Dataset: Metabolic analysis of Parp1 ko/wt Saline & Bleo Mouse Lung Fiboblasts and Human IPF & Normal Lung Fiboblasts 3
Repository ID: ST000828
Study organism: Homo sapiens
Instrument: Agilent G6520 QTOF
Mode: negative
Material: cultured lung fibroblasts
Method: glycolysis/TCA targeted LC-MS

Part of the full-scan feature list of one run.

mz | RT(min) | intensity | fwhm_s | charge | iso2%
321.210 | 3.53 | 2.9e3 | 12 | - | -
452.277 | 3.53 | 2.5e3 | 20 | 1 | -
465.303 | 3.55 | 5.1e3 | 16 | 1 | 14
771.516 | 3.63 | 6.5e3 | 32 | - | -
773.532 | 3.65 | 6.7e4 | 31 | 1 | -
307.194 | 3.65 | 2.9e3 | 18 | - | -
733.501 | 3.65 | 2.8e3 | 25 | - | -
429.077 | 3.65 | 2.8e3 | 13 | 1 | -
777.553 | 3.65 | 2.5e3 | 44 | - | -
762.537 | 3.65 | 1.7e3 | 32 | - | -
293.178 | 3.66 | 1.1e4 | 17 | 1 | 6
759.516 | 3.66 | 1.8e3 | 30 | 1 | -
775.545 | 3.68 | 2.2e4 | 43 | - | -
745.501 | 3.70 | 8.9e3 | 27 | 1 | -
761.534 | 3.70 | 3.2e3 | 31 | - | -
353.201 | 3.70 | 1.8e3 | 16 | 1 | -
747.517 | 3.71 | 7.7e4 | 28 | 1 | 13
309.174 | 3.71 | 2.3e3 | 11 | - | -
776.550 | 3.75 | 8.4e3 | 45 | - | -
719.485 | 3.75 | 7.0e3 | 25 | 1 | 26
279.162 | 3.75 | 5.5e3 | 20 | 1 | -
340.202 | 3.75 | 2.1e3 | 20 | - | -
250.144 | 3.76 | 3.7e3 | 15 | - | -
339.198 | 3.80 | 8.9e3 | 19 | - | -
134.046 | 3.81 | 1.8e4 | 50 | - | -
465.292 | 3.81 | 2.7e3 | 16 | - | -
381.371 | 3.81 | 1.8e3 | 23 | - | -
241.216 | 3.81 | 1.6e3 | 14 | - | -
265.147 | 3.85 | 2.0e4 | 18 | 1 | 8
327.184 | 3.86 | 2.4e3 | 16 | - | -
85.029 | 3.88 | 2.0e3 | 66 | - | -
367.357 | 3.90 | 2.6e3 | 23 | - | -
325.183 | 3.91 | 3.1e4 | 19 | 1 | -
183.010 | 3.95 | 2.0e3 | 27 | - | -
365.341 | 3.96 | 2.3e3 | 24 | - | -
311.166 | 4.00 | 3.8e4 | 22 | 1 | 7
248.972 | 4.01 | 9.5e3 | 78 | - | -
113.023 | 4.06 | 6.2e3 | 128 | - | -
101.024 | 4.06 | 2.3e3 | 85 | - | -
357.278 | 4.10 | 2.6e3 | 23 | 1 | -
359.293 | 4.10 | 2.2e3 | 25 | 1 | -
339.324 | 4.10 | 2.2e3 | 24 | - | -
215.032 | 4.13 | 7.4e4 | 141 | 1 | 36
297.152 | 4.13 | 1.4e4 | 22 | 1 | 11
367.105 | 4.13 | 3.5e3 | 22 | 1 | -
311.294 | 4.15 | 4.7e3 | 27 | 1 | -
181.071 | 4.15 | 4.4e3 | 142 | - | -
355.264 | 4.15 | 1.7e3 | 14 | - | -
275.168 | 4.16 | 2.4e3 | 24 | 1 | -
180.059 | 4.20 | 1.9e3 | 47 | - | -
309.278 | 4.21 | 2.8e3 | 28 | - | -
143.034 | 4.26 | 2.4e3 | 116 | - | -
507.296 | 4.26 | 1.9e3 | 23 | - | -
463.325 | 4.30 | 4.5e3 | 26 | 1 | -
261.060 | 4.30 | 4.0e3 | 4 | - | -
71.014 | 4.30 | 2.6e3 | 50 | - | -
151.055 | 4.30 | 2.1e3 | 10 | - | -
171.137 | 4.30 | 1.9e3 | 88 | - | -
310.149 | 4.31 | 4.0e4 | 53 | - | -
283.264 | 4.33 | 2.0e5 | 30 | 1 | 3
327.232 | 4.33 | 3.4e4 | 26 | 1 | -
329.247 | 4.33 | 2.2e4 | 29 | - | -
331.263 | 4.33 | 9.8e3 | 27 | 1 | -
161.045 | 4.33 | 3.1e3 | 64 | - | -
363.209 | 4.33 | 2.6e3 | 25 | - | -
379.249 | 4.33 | 1.9e3 | 32 | - | -
461.311 | 4.33 | 1.9e3 | 29 | - | -
365.222 | 4.33 | 1.7e3 | 13 | - | -
179.055 | 4.35 | 2.0e4 | 62 | - | -
483.294 | 4.35 | 3.0e3 | 25 | 1 | -
297.277 | 4.36 | 2.4e3 | 22 | - | -
212.089 | 4.36 | 1.8e3 | 78 | - | -
319.240 | 4.36 | 1.8e3 | 24 | - | -
89.024 | 4.38 | 1.0e4 | 123 | - | -
911.563 | 4.38 | 2.6e3 | 42 | 1 | -
330.250 | 4.41 | 5.3e3 | 28 | - | -
307.262 | 4.41 | 2.7e3 | 29 | - | -
270.252 | 4.41 | 1.6e3 | 12 | - | -
339.206 | 4.45 | 3.3e3 | 27 | - | -
341.205 | 4.45 | 1.9e3 | 17 | - | -
132.091 | 4.45 | 1.8e3 | 61 | - | -
281.248 | 4.46 | 7.4e4 | 31 | - | -
305.246 | 4.46 | 1.2e4 | 30 | 1 | -
303.232 | 4.48 | 6.9e4 | 30 | 1 | -
270.249 | 4.48 | 2.2e3 | 6 | - | -
885.549 | 4.50 | 1.1e5 | 42 | 1 | 18
883.533 | 4.50 | 1.8e4 | 40 | - | -
909.548 | 4.50 | 2.1e3 | 30 | 1 | -
297.266 | 4.50 | 1.6e3 | 6 | - | -
872.536 | 4.50 | 1.6e3 | 39 | 1 | -
282.251 | 4.51 | 1.5e4 | 31 | - | -
121.030 | 4.53 | 3.5e3 | 31 | - | -
435.295 | 4.53 | 2.2e3 | 30 | - | -
301.216 | 4.56 | 2.4e4 | 32 | 1 | -
884.536 | 4.56 | 9.4e3 | 40 | - | -
130.087 | 4.58 | 2.3e5 | 73 | 1 | -
269.247 | 4.60 | 1.1e4 | 33 | - | -
871.533 | 4.60 | 2.7e3 | 42 | - | -
279.232 | 4.63 | 2.5e4 | 33 | 1 | -
888.560 | 4.63 | 5.5e3 | 45 | 1 | -
